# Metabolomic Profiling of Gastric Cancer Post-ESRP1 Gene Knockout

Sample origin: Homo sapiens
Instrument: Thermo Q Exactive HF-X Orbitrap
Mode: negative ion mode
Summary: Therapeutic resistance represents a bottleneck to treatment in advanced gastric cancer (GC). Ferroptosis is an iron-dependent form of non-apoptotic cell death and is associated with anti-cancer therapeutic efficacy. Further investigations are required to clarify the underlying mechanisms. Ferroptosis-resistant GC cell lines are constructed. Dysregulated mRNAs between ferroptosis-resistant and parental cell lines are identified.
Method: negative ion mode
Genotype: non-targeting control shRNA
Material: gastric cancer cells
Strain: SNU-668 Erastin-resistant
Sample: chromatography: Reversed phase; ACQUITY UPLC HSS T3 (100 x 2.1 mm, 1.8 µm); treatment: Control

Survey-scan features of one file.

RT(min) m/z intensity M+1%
0.63 701.9869 5.0e5 -
0.63 217.8828 3.0e5 -
0.64 402.9941 1.4e6 16
0.64 157.8620 1.1e6 -
0.64 154.9179 6.2e5 -
0.64 205.8392 3.4e5 -
0.64 207.8362 3.2e5 -
0.64 137.8908 2.9e5 -
0.65 426.0216 3.4e6 -
0.65 644.0293 9.6e5 -
0.65 89.0172 8.8e5 -
0.65 122.8931 6.2e5 -
0.65 164.9565 4.0e5 -
0.66 231.0313 5.5e5 -
0.66 448.0027 4.6e5 -
0.66 382.9838 4.0e5 -
0.66 89.0377 3.2e6 -
0.67 155.0089 2.3e6 -
0.67 171.9462 4.6e5 -
0.67 148.9668 3.7e5 -
0.67 396.9603 3.4e5 -
0.67 244.9682 2.8e5 -
0.68 421.0050 7.4e5 -
0.68 266.9418 6.6e5 -
0.68 427.0245 6.1e5 -
0.68 244.9471 6.1e5 -
0.68 345.0099 3.6e5 -
0.68 402.9686 3.2e5 -
0.69 174.0012 3.3e5 -
0.69 118.9259 3.2e5 -
0.69 148.9488 3.0e5 -
0.70 613.1390 9.0e5 -
0.70 192.9754 6.3e5 -
0.70 125.8722 2.9e5 -
0.71 601.0081 1.3e6 -
0.71 742.0668 8.3e5 34
0.71 442.0166 7.4e5 -
0.71 159.8592 6.9e5 -
0.71 620.0194 5.9e5 -
0.71 208.9736 5.7e5 -
